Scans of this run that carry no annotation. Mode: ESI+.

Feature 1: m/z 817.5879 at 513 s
mz,intensity
195.0362,100
185.0761,12
184.0737,55
116.9686,5

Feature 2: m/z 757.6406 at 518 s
mz,intensity
757.6343,100
722.5950,3
699.5686,6
698.4710,2
697.5714,5
675.5352,4
672.6191,13
672.5621,61
616.6082,3
616.5411,8
574.4983,4
552.4878,3
503.1080,14
429.0877,5
355.0710,6
341.0282,3
341.0132,3
281.0508,10
184.0742,10
59.0632,14

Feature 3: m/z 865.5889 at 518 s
mz,intensity
865.5844,44
806.6378,8
671.6093,31
671.5564,100
670.6104,6
217.0182,22

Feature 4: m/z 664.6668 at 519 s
mz,intensity
664.6668,79
647.5612,11
646.6392,100
629.5436,30
628.6260,12
565.5635,12
549.4843,5
365.3051,9
363.2896,5
341.3046,22
339.2911,13
289.2523,4
280.2878,9
279.2884,18
278.2842,15
266.2869,4
59.0633,9

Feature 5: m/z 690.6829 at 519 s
mz,intensity
690.6851,100
673.5795,11
655.5944,1
655.5613,8
632.6482,1
632.6214,2
575.5067,2
575.4858,1
549.4770,1
391.3190,3
389.3047,1
369.3380,5
367.3204,2
361.2766,1
341.3069,11
339.2837,3
315.2707,2
287.2342,1
269.2276,1
203.1828,1
173.1362,1
135.1184,1
59.0628,16

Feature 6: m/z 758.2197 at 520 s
mz,intensity
758.2176,100
755.8556,1
741.1703,2
698.5832,1
503.1083,9
474.9940,1
429.0908,10
415.0640,1
415.0374,6
400.9810,1
369.1309,1
359.0267,1
355.0682,6
341.0171,9
326.9730,1
326.9587,1
324.9900,1
299.0577,2
295.1070,1
281.0515,13
266.9992,1
221.0834,3
207.0317,2
184.0735,5
149.0460,1
147.0676,1

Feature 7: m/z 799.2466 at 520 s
mz,intensity
799.2413,6
605.0728,32
587.0594,5
411.0459,100
217.0180,62

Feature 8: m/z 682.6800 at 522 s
mz,intensity
682.6776,100
665.5885,7
665.4711,3
665.4550,9
664.6101,2
664.5666,4
664.4818,2
647.5844,34
646.5665,2
637.6382,2
624.6349,2
621.6349,5
619.6356,3
619.6083,8
609.3958,3
608.3849,3
553.3448,4
552.3411,3
552.3204,3
496.2665,2
394.3382,2
383.3468,5
382.3385,6
381.3420,3
367.3087,2
366.3032,3
355.3246,2
341.2930,5
340.2938,4
340.2787,2
339.2929,2
328.2964,3
294.9948,2
265.2673,2
264.2646,2
59.0631,14

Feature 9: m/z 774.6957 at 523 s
mz,intensity
774.6934,100
714.5359,7
689.6216,4
675.6274,3
658.6011,2
657.6207,9
633.6300,5
633.5801,9
633.5549,3
184.0735,48
100.1129,24

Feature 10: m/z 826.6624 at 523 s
mz,intensity
826.6617,100
816.6896,1
815.6836,1
815.6511,1
809.5361,1
808.6932,4
768.5437,1
767.5981,1
766.6528,1
766.6204,2
766.5885,1
766.5630,2
736.5516,1
685.6118,2
684.6400,1
659.5667,2
658.6409,1
646.6521,1
646.6293,1
641.5324,1
632.6232,1
627.5248,1
606.5469,1
438.5088,1
195.0360,15
184.0724,10
116.9667,1

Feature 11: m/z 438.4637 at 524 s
mz,intensity
438.4682,100
436.8567,1
421.4426,2
421.4218,1
421.3566,6
421.3377,1
421.2972,2
421.2190,1
420.4459,1
408.4592,1
403.4247,1
403.2588,1
397.2348,2
345.2227,1
338.3929,2
338.3650,1
310.3492,1
257.9590,1
256.9671,2
254.2796,1
250.9944,1
244.2718,1
244.2189,1
239.1492,13
232.9836,1
195.1291,1
195.0374,1
177.1098,2
149.0250,1
133.0855,4
116.9721,1
100.1097,1
89.0601,3
71.0854,1
59.0630,1
57.0751,1

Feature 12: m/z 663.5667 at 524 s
mz,intensity
663.5721,7
645.6353,100
627.6264,11
279.2871,8
278.2848,9
265.2721,9
264.2693,12

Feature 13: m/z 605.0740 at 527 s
mz,intensity
605.0700,13
411.0455,84
217.0176,100

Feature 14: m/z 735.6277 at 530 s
mz,intensity
735.6312,68
700.6133,5
636.6308,19
636.6130,18
618.6436,13
618.6130,60
600.6096,11
268.2601,6
264.2579,13
250.2524,10
186.0761,5
185.0769,17
184.0720,100
59.0629,18

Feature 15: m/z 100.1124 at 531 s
mz,intensity
100.1148,50
83.0876,71
55.0577,100

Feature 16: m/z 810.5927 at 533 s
mz,intensity
810.5960,100
793.6824,3
793.5443,1
775.7055,1
775.6680,1
751.5834,1
751.5219,5
750.5814,1
750.5532,2
690.5413,1
669.6036,1
627.5303,4
616.5882,1
605.5504,1
605.5291,1
591.5309,2
577.5239,1
575.5002,1
565.4775,2
551.5031,1
550.5007,1
549.4811,6
547.4733,2
539.4680,1
539.4348,1
538.4533,1
537.4476,2
536.4447,1
523.4668,4
522.5938,1
521.4523,11
519.4362,2
511.4059,1
509.4223,1
495.4322,1
184.0730,10

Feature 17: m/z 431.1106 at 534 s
mz,intensity
431.1127,7
237.0821,100
195.0352,67
134.9782,5
116.9672,19

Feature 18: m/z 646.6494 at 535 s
mz,intensity
646.6465,100
644.4727,5
628.6427,17
628.6188,5
628.5779,4
611.5845,21
611.5560,3
610.5533,1
607.5628,4
536.5722,1
452.4910,7
452.4571,2
369.3510,4
362.2537,2
344.3068,2
343.3072,3
342.3130,2
341.3238,2
341.3056,4
284.3022,1
280.3166,3
280.2957,3
266.2838,9
259.0732,2
217.0175,2
195.0315,2
111.0907,7

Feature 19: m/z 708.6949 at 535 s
mz,intensity
708.6938,100
650.6481,2
632.6295,7
603.5325,8
575.5018,2
437.3626,2
409.3306,15
264.2694,2
59.0629,22

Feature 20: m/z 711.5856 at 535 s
mz,intensity
711.5840,100
709.3185,2
709.2790,1
635.6561,1
635.6266,1
632.6340,7
612.6317,3
612.5986,1
612.5741,2
575.5107,1
412.3376,1
412.0482,1
411.3581,1
410.3424,2
409.3382,1
383.3584,1
370.3489,1
264.2670,1
217.0113,1
100.1149,1
60.0654,2
59.0634,13

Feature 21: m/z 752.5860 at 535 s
mz,intensity
752.5906,100
735.6395,1
735.5757,1
717.6089,3
693.4185,1
692.5101,1
689.5293,1
665.6707,2
659.5989,3
653.6548,9
652.6412,4
650.6684,2
635.6403,22
634.6361,11
633.6276,3
632.6426,4
614.6268,2
569.4620,2
558.5612,11
351.2574,1
339.2918,1
321.2079,2
282.2798,1
266.2792,2
265.2725,4
264.2655,3
217.0178,16
103.0845,1
101.1159,2
100.1122,8
88.0789,1

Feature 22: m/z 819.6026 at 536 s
mz,intensity
819.6008,34
802.7058,6
761.5820,37
673.5736,4
195.0358,100
184.0723,21
116.9682,6

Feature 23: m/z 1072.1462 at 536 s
mz,intensity
1072.1368,68
896.6956,5
536.5750,100
438.4669,5

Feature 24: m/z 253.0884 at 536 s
mz,intensity
253.0911,9
195.0367,100
134.9790,6
116.9686,79
59.0633,46

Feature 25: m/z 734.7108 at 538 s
mz,intensity
734.7053,100
699.6090,2
658.6660,2
658.6412,4
635.6471,18
634.6504,4
617.6411,5
491.4045,2
480.4834,2
463.3577,1
437.3567,2
356.9742,1
292.2990,2
184.0722,34
59.0632,11

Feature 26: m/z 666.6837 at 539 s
mz,intensity
649.5711,13
649.4016,5
648.6496,14
648.6177,12
648.5925,8
631.5654,100
608.6324,7
607.5707,8
567.5611,10
551.5030,10
473.1562,7
397.3686,4
393.3378,5
392.3318,4
384.3403,6
369.3525,5
367.3184,34
341.2997,8
339.2893,31
311.2949,9
279.2914,5
59.0628,38

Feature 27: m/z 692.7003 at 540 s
mz,intensity
692.6959,100
675.6446,2
675.6054,1
675.5865,2
675.4827,2
674.6987,1
674.6785,1
657.6036,2
657.5717,3
647.6548,1
634.6598,3
593.6187,3
593.5899,4
577.5502,1
577.5129,12
551.4924,1
393.3303,2
369.3392,4
363.2914,1
339.2881,1
327.3290,1
310.3081,1
292.2963,1
289.2491,1
184.0726,1
59.0632,12

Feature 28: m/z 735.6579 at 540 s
mz,intensity
735.6551,100
733.2275,1
677.6806,1
659.6182,1
659.6026,3
636.6664,5
636.6494,3
635.6376,1
630.5520,1
618.6462,1
610.2622,2
494.4147,1
492.4013,2
464.3873,2
463.3759,1
436.3462,2
395.3515,3
185.0766,3
184.0732,11
59.0629,20

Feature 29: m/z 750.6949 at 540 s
mz,intensity
715.6400,5
709.3755,28
651.6426,28
650.6349,4
633.6337,100
632.6296,16
615.6255,5
265.2702,8
264.2679,14
100.1129,7

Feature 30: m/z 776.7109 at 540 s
mz,intensity
774.2435,10
731.6309,5
716.5476,11
677.6594,23
659.6459,60
658.6469,14
641.6479,13
640.6627,6
629.6683,5
591.5305,8
582.6497,13
581.6356,5
577.5237,5
378.2688,7
377.2730,6
322.2091,8
321.2108,5
290.2803,5
184.0725,33
100.1122,100
83.0888,9
59.0625,5

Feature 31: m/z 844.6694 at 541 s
mz,intensity
827.6924,6
632.6323,6
195.0354,100
185.0760,6
184.0728,58
116.9687,6

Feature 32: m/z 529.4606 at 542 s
mz,intensity
529.4594,100
487.4584,14
335.2175,14
335.2028,3
335.1277,13
235.1677,17
233.1874,2
219.1743,8
217.1573,5
217.0250,4
203.1051,6
195.0396,10
167.0712,2
161.0943,2
116.9676,3
57.0710,2

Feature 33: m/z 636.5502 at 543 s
mz,intensity
636.5502,68
619.5429,12
618.6403,100
601.5186,44
578.6620,6
578.6201,12
546.4601,9
545.4543,22
537.5781,7
537.5343,27
530.4688,5
529.4839,11
529.4588,35
517.4566,11
473.3944,27
370.3925,18
369.3897,14
368.3869,9
363.2888,7
339.2861,35
337.2751,7
313.2716,18
311.2646,7
285.2898,5
282.2796,7
276.1705,12
275.1655,7
269.2982,7
268.2894,19
267.2866,28
266.2824,22
261.1472,6
219.1013,11
217.1642,7
203.1065,12
161.0937,11

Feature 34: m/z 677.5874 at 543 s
mz,intensity
660.6002,5
659.6482,100
647.4513,17
641.6375,10
441.2936,6
293.3024,4
292.3017,5
291.2885,8
290.2817,11
262.2492,6

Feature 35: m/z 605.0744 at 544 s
mz,intensity
605.0774,11
411.0454,85
217.0178,100

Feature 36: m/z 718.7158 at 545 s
mz,intensity
718.7153,89
701.6018,41
701.5424,4
701.5115,7
683.6140,11
683.5807,15
603.5388,59
577.5157,100
524.5745,59
397.3893,5
397.3683,7
397.3474,12
395.3447,8
369.3530,5
339.2972,10
184.0728,21
100.1125,6
59.0631,6

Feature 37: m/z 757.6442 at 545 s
mz,intensity
757.6477,100
725.5920,3
699.5775,4
698.4894,4
698.4725,3
675.6400,7
672.6136,2
672.5870,1
616.5461,4
616.5120,1
613.8936,2
612.8799,4
604.5654,1
604.5169,10
603.5392,3
574.4892,6
563.6177,5
483.3650,1
458.3305,7
457.3287,7
369.0365,2
195.0356,1
184.0721,6
146.9836,1
59.0629,6

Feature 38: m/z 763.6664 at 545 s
mz,intensity
763.6622,100
703.5394,1
664.6615,8
646.6491,29
628.6313,2
578.5294,2
296.2975,1
278.2852,6
185.0760,2
184.0727,10
59.0625,10

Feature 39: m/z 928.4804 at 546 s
mz,intensity
928.4737,100
925.4761,1
911.7237,2
901.4706,11
893.7130,1
893.6307,1
870.7158,1
870.4422,1
870.4155,2
863.5826,1
843.7109,2
843.6867,1
843.4165,4
843.3868,1
835.5453,1
817.5317,1
734.5651,3
655.5048,1
631.4705,1
629.4771,1
603.5424,1
593.2501,1
575.4962,1
573.4863,1
195.0306,1
59.0630,3

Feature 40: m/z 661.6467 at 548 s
mz,intensity
661.6561,23
626.6091,100
360.3540,9
346.3366,6

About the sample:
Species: Homo sapiens
This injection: material: cultured liver cells; strain: Huh-7; method: positive mode QTOF
Title: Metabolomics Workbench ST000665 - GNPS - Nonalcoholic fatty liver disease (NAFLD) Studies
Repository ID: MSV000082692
